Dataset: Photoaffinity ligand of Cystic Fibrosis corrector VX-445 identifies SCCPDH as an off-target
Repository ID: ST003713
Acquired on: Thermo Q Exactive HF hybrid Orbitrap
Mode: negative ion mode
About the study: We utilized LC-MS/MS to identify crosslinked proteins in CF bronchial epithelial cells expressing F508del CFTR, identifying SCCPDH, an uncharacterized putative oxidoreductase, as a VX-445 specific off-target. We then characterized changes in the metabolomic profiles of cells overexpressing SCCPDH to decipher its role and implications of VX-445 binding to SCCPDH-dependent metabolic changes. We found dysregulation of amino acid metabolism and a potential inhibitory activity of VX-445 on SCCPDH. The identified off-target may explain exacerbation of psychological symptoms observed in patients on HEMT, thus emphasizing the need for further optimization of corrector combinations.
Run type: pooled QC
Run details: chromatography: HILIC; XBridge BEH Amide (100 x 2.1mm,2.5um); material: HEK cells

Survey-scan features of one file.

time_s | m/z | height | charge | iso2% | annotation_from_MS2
181 | 134.0464 | 5.9e5 | - | - | C5H4N5-
182 | 134.0464 | 5.7e5 | - | - | C5H4N5-
185 | 89.0244 | 7.7e6 | - | - |
186 | 112.9848 | 3.0e5 | 1 | - |
187 | 112.9848 | 3.2e5 | - | - |
190 | 333.0943 | 2.5e5 | - | - |
190 | 89.0244 | 6.3e6 | - | - |
190 | 356.1215 | 3.2e5 | - | - |
194 | 89.0245 | 5.5e6 | - | - |
194 | 112.9849 | 3.3e5 | - | - |
194 | 312.0953 | 3.7e5 | - | - |
196 | 89.0244 | 4.9e6 | - | - |
198 | 89.0244 | 4.7e6 | - | - |
200 | 89.0243 | 4.0e6 | - | - |
201 | 112.9848 | 3.3e5 | - | - |
202 | 87.0087 | 1.1e6 | 1 | - |
206 | 89.0244 | 3.6e6 | - | - |
208 | 89.0246 | 3.2e6 | - | - |
209 | 89.0243 | 3.3e6 | - | - |
210 | 89.0246 | 3.0e6 | - | - |
218 | 112.9848 | 3.3e5 | - | - |
218 | 89.0244 | 2.5e6 | - | - |
220 | 89.0246 | 2.5e6 | - | - |
222 | 112.9849 | 3.6e5 | - | - |
223 | 89.0245 | 2.4e6 | - | - |
224 | 112.9850 | 3.7e5 | - | - |
227 | 89.0246 | 2.3e6 | - | - |
231 | 201.0377 | 2.5e5 | - | - |
234 | 89.0246 | 4.1e6 | - | - |
234 | 132.8671 | 3.0e5 | - | - |
235 | 89.0244 | 4.1e6 | - | - |
238 | 89.0244 | 4.1e6 | 1 | - |
241 | 146.0452 | 9.4e5 | 1 | - |
241 | 112.9849 | 7.1e5 | - | - |
241 | 132.8671 | 3.1e5 | - | - |
242 | 89.0244 | 3.4e6 | - | - |
245 | 89.0245 | 2.5e6 | - | - |
249 | 112.9848 | 3.4e5 | 1 | - |
252 | 543.1313 | 3.5e5 | - | - |
256 | 162.8384 | 2.2e6 | - | - |
257 | 579.1081 | 3.1e5 | 1 | 30 |
257 | 205.8393 | 6.3e5 | - | - |
257 | 207.8364 | 6.1e5 | - | - |
257 | 125.8724 | 4.8e5 | - | - |
257 | 127.8695 | 2.7e5 | - | - |
258 | 271.0618 | 6.0e6 | 1 | 2 |
258 | 94.9250 | 3.2e5 | - | - |
259 | 92.9280 | 5.5e5 | - | - |
259 | 307.0385 | 2.5e6 | 1 | 33 |
261 | 307.1124 | 8.2e5 | 1 | - |
262 | 190.0717 | 4.8e6 | 1 | 1 |
262 | 146.0452 | 1.4e6 | 1 | - |
262 | 92.9279 | 3.6e5 | - | - |
262 | 132.8671 | 3.4e5 | - | - |
264 | 161.8417 | 4.1e5 | - | - |
264 | 132.8671 | 3.3e5 | - | - |
264 | 134.8939 | 4.6e5 | - | - |
264 | 208.9342 | 2.5e5 | - | - |
265 | 160.8415 | 9.2e6 | - | - |
265 | 257.8192 | 4.7e6 | - | - |
265 | 259.8162 | 1.7e6 | - | - |
265 | 89.0244 | 9.8e5 | - | - |
265 | 158.8461 | 6.1e5 | - | - |
265 | 253.8268 | 3.1e5 | - | - |
265 | 221.8422 | 2.8e5 | - | - |
265 | 134.8643 | 2.6e5 | - | - |
265 | 162.8384 | 8.1e6 | 1 | 29 |
265 | 219.8451 | 4.5e5 | - | - |
266 | 258.8189 | 3.2e5 | - | - |
267 | 89.0246 | 8.0e5 | - | - |
267 | 162.8385 | 6.9e6 | - | - |
267 | 162.8383 | 7.1e6 | - | - |
267 | 255.8223 | 4.8e6 | - | - |
267 | 153.8679 | 4.1e5 | - | - |
267 | 256.8220 | 3.4e5 | - | - |
267 | 155.8650 | 2.8e5 | - | - |
268 | 92.9277 | 4.1e5 | - | - |
268 | 96.9695 | 2.8e5 | - | - | CH2ClO3-
269 | 164.8387 | 1.2e6 | - | - |
269 | 193.8152 | 8.0e5 | - | - |
270 | 201.8016 | 2.0e6 | 1 | - |
270 | 196.8110 | 3.2e5 | - | - |
270 | 168.8315 | 2.9e5 | - | - |
270 | 197.8076 | 1.7e7 | 1 | 50 |
270 | 195.8106 | 1.4e7 | - | - |
270 | 166.8350 | 6.3e5 | - | - |
270 | 162.8416 | 1.1e6 | - | - |
271 | 94.9251 | 4.4e5 | - | - |
271 | 92.9279 | 6.5e5 | - | - |
271 | 127.8695 | 3.1e5 | - | - |
272 | 94.9251 | 4.5e5 | - | - |
272 | 207.8363 | 7.2e5 | - | - |
272 | 205.8393 | 6.7e5 | - | - |
272 | 125.8724 | 4.4e5 | - | - |
273 | 89.0244 | 1.1e6 | - | - |
274 | 94.9251 | 2.6e5 | - | - |
278 | 132.8672 | 2.6e5 | - | - |
282 | 188.0560 | 2.9e6 | 1 | - |
282 | 115.0029 | 2.9e5 | 1 | - |
283 | 599.3215 | 2.5e5 | 1 | - |
288 | 206.1011 | 1.4e6 | - | - |
289 | 203.0823 | 3.0e5 | 1 | - |
289 | 147.0292 | 4.2e5 | - | - |
290 | 164.0711 | 1.6e6 | 1 | - | C9H11NO2 [M-H]-
291 | 172.1214 | 5.6e6 | 1 | - |
291 | 171.1151 | 3.6e5 | - | - |
292 | 231.9315 | 4.4e5 | - | - |
292 | 112.9849 | 4.2e5 | - | - |
293 | 89.0244 | 9.7e5 | - | - |
293 | 240.1093 | 2.7e5 | 1 | - |
297 | 130.0502 | 3.4e5 | - | - |
297 | 130.0866 | 4.6e5 | 1 | - |
298 | 218.0668 | 5.6e5 | 1 | - |
299 | 88.0404 | 3.5e5 | 1 | - |
299 | 130.0503 | 7.8e5 | - | - |
300 | 174.0402 | 1.4e7 | 1 | 1 |
300 | 371.0709 | 2.8e5 | - | - |
301 | 88.0404 | 3.5e5 | - | - |
305 | 128.0346 | 1.8e6 | - | - |
307 | 128.0346 | 4.4e6 | 1 | - |
307 | 279.0600 | 2.6e5 | 1 | - |
312 | 100.9333 | 3.2e6 | - | - |
312 | 116.9278 | 1.2e6 | - | - |
312 | 144.9227 | 1.1e6 | - | - |
312 | 134.8939 | 1.1e6 | - | - |
312 | 115.9200 | 9.7e5 | - | - |
312 | 101.9335 | 3.7e5 | - | - |
312 | 136.8909 | 3.4e5 | - | - |
312 | 99.9258 | 3.4e5 | - | - |
314 | 130.0866 | 5.8e5 | - | - |
314 | 146.0452 | 1.1e6 | - | - |
314 | 112.9849 | 4.5e5 | - | - |
316 | 146.0452 | 1.6e6 | 1 | 1 |
316 | 128.9589 | 3.3e5 | - | - |
319 | 128.9588 | 3.9e6 | - | - |
319 | 130.9569 | 2.9e5 | - | - |
322 | 886.6130 | 3.2e5 | 1 | - |
322 | 968.5759 | 2.4e5 | - | - |
323 | 128.9587 | 2.1e7 | 1 | 8 |
323 | 716.6909 | 7.1e5 | 1 | 60 |
323 | 885.6142 | 2.6e5 | - | - |
323 | 296.8823 | 3.7e6 | 1 | 20 |
323 | 380.8438 | 3.3e6 | 1 | 27 |
324 | 128.9588 | 2.2e7 | - | - |
324 | 464.8051 | 2.1e6 | - | - |
324 | 130.9568 | 1.7e6 | 1 | 1 |
324 | 548.7670 | 1.5e6 | 1 | 46 |
324 | 212.9206 | 1.3e6 | - | - |
324 | 632.7290 | 9.1e5 | 1 | 52 |
324 | 466.8031 | 8.2e5 | 1 | - |
324 | 800.6527 | 6.0e5 | 1 | 79 |
324 | 884.6145 | 3.8e5 | - | - |
324 | 843.6329 | 2.5e5 | - | - |
328 | 148.0431 | 3.1e5 | 1 | - |
334 | 89.0244 | 7.6e5 | - | - |
336 | 217.0827 | 3.1e5 | 1 | - |
336 | 152.1193 | 1.0e6 | 1 | - |
337 | 215.1596 | 2.9e6 | 1 | - |
337 | 231.0621 | 1.1e6 | 1 | 1 |
337 | 152.1192 | 9.8e5 | 1 | - |
337 | 303.0836 | 1.2e6 | 1 | - |
337 | 261.0729 | 9.3e5 | - | - |
337 | 202.9971 | 2.5e5 | 1 | - |
338 | 320.0625 | 1.7e6 | 1 | 3 |
338 | 302.0520 | 4.6e5 | 1 | - | C11H12NO9-
338 | 100.9333 | 2.5e5 | - | - |
339 | 100.9333 | 3.4e5 | - | - |
340 | 116.9278 | 3.2e5 | - | - |
341 | 112.9849 | 6.0e5 | - | - |
343 | 179.0556 | 3.1e5 | 1 | - |
349 | 89.0244 | 6.8e5 | - | - |
353 | 116.9277 | 2.5e5 | - | - |
353 | 89.0244 | 7.0e5 | - | - |
354 | 180.0661 | 7.2e5 | 1 | - |
355 | 248.0541 | 2.6e5 | 1 | - |
357 | 100.9333 | 7.8e5 | - | - |
357 | 144.9227 | 3.0e5 | - | - |
361 | 89.0244 | 6.3e5 | - | - |
361 | 100.9334 | 3.3e5 | - | - |
363 | 113.9881 | 3.4e5 | - | - |
363 | 124.0066 | 1.1e6 | - | - |
363 | 100.9333 | 3.5e5 | - | - |
365 | 124.0066 | 1.1e6 | 1 | - |
366 | 89.0244 | 6.4e5 | - | - |
366 | 758.8682 | 2.7e5 | 1 | - |
366 | 113.9881 | 4.2e5 | - | - |
367 | 384.9355 | 1.7e6 | - | - |
367 | 860.8498 | 3.1e5 | - | - |
367 | 724.8744 | 6.2e5 | - | - |
367 | 928.8375 | 2.6e5 | - | - |
367 | 520.9105 | 1.1e6 | 1 | - |
367 | 588.8985 | 8.9e5 | 1 | - |
367 | 792.8621 | 4.7e5 | 1 | - |
367 | 690.8803 | 2.7e5 | 1 | - |
367 | 316.9479 | 2.5e6 | 1 | 2 |
367 | 180.9725 | 1.7e6 | - | - |
367 | 452.9230 | 1.5e6 | 1 | 4 |
367 | 656.8865 | 7.2e5 | 1 | - |
368 | 248.9604 | 2.4e6 | 1 | - |
368 | 112.9848 | 1.9e7 | - | - |
